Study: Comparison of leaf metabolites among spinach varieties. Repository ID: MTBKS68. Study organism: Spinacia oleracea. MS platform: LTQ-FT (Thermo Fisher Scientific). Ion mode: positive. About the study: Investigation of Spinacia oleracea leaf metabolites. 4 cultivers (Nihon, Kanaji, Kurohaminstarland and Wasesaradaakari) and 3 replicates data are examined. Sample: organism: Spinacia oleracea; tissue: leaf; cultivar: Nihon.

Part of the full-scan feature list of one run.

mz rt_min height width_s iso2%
982.744 19.21 2.2e4 15 -
983.393 19.21 2.1e4 13 -
1495.713 19.28 3.9e4 17 -
810.377 19.28 1.8e4 56 -
500.338 19.31 3.2e4 10 -
811.918 19.31 2.2e4 110 -
236.184 19.37 3.1e4 11 -
143.118 19.37 1.3e4 39 -
387.200 19.41 4.6e4 7 -
357.118 19.41 3.2e4 11 -
236.092 19.41 2.2e4 9 -
514.744 19.41 1.3e4 24 -
195.065 19.46 3.3e4 9 -
965.391 19.46 2.5e4 15 -
376.091 19.46 2.3e4 11 -
249.206 19.46 1.9e4 35 -
378.026 19.50 1.3e4 102 -
142.098 19.53 6.3e3 26 -
641.218 19.56 3.3e4 8 -
446.165 19.56 2.0e4 13 -
810.399 19.56 1.4e4 22 -
239.212 19.56 9.0e3 27 -
198.185 19.59 1.3e4 22 -
1009.282 19.62 4.8e4 9 -
563.220 19.62 1.9e4 9 -
266.232 19.67 4.5e4 24 -
1127.307 19.67 3.3e4 9 -
1103.705 19.67 9.2e3 11 -
811.381 19.67 8.3e3 23 -
378.042 19.71 6.7e3 35 -
188.021 19.71 4.7e3 17 -
536.270 19.74 4.6e4 8 -
982.699 19.74 2.7e4 13 -
224.185 19.77 2.0e4 49 -
188.019 19.77 1.0e4 25 -
307.121 19.80 1.7e4 37 -
378.030 19.84 1.9e4 22 -
371.206 19.87 3.1e4 9 -
263.102 19.87 1.0e4 9 -
810.879 19.92 1.4e4 39 -
394.322 19.92 1.2e4 17 -
142.097 19.95 2.1e4 15 -
394.332 19.95 1.2e4 26 -
266.232 19.99 4.6e4 38 -
401.622 20.02 4.4e4 9 -
441.603 20.02 3.9e4 8 -
142.097 20.02 3.7e4 54 -
269.138 20.02 2.2e4 14 -
821.256 20.06 1.5e4 11 -
249.206 20.09 1.9e4 17 -
394.326 20.09 1.1e4 10 -
328.589 20.14 4.5e4 10 -
328.579 20.14 3.4e4 8 -
368.573 20.17 4.2e4 10 -
328.587 20.17 3.8e4 10 -
236.184 20.17 3.5e4 60 -
381.035 20.23 1.4e4 28 -
983.032 20.30 3.0e4 11 -
656.219 20.30 1.6e4 12 -
294.264 20.30 9.6e3 62 -
607.264 20.30 6.0e3 22 -
610.211 20.35 1.4e4 67 -
609.299 20.35 8.2e3 36 -
536.270 20.38 4.2e4 10 -
425.092 20.38 3.9e4 9 -
378.042 20.38 6.0e3 17 -
379.038 20.42 3.2e4 60 -
430.134 20.42 2.6e4 11 -
142.097 20.42 2.3e4 14 -
376.043 20.42 1.8e4 19 -
143.118 20.42 1.2e4 54 -
467.158 20.46 4.3e4 8 -
541.281 20.46 1.1e4 16 -
484.185 20.49 3.4e4 12 -
657.222 20.49 5.7e3 16 -
224.185 20.53 2.2e4 49 -
540.612 20.58 4.1e4 67 -
198.185 20.58 1.3e4 62 -
304.641 20.58 5.8e3 16 -
811.376 20.58 5.2e3 13 -
519.243 20.61 2.3e4 11 -
884.397 20.61 2.2e4 10 -
378.031 20.61 2.1e4 17 -
391.284 20.64 1.3e4 60 -
958.442 20.64 1.0e4 13 -
803.275 20.64 8.7e3 23 -
610.270 20.68 4.5e4 6 -
593.244 20.68 3.4e4 12 -
973.926 20.71 4.5e4 7 -
142.097 20.71 2.7e4 39 -
394.331 20.71 1.3e4 47 -
974.926 20.75 4.8e4 10 -
540.946 20.75 2.7e4 25 -
415.123 20.75 1.9e4 12 -
471.149 20.75 1.7e4 12 -
1273.307 20.80 3.4e4 9 -
142.098 20.80 2.3e4 7 -
671.363 20.80 1.4e4 20 -
267.236 20.80 7.0e3 21 -
609.264 20.84 1.6e4 32 -
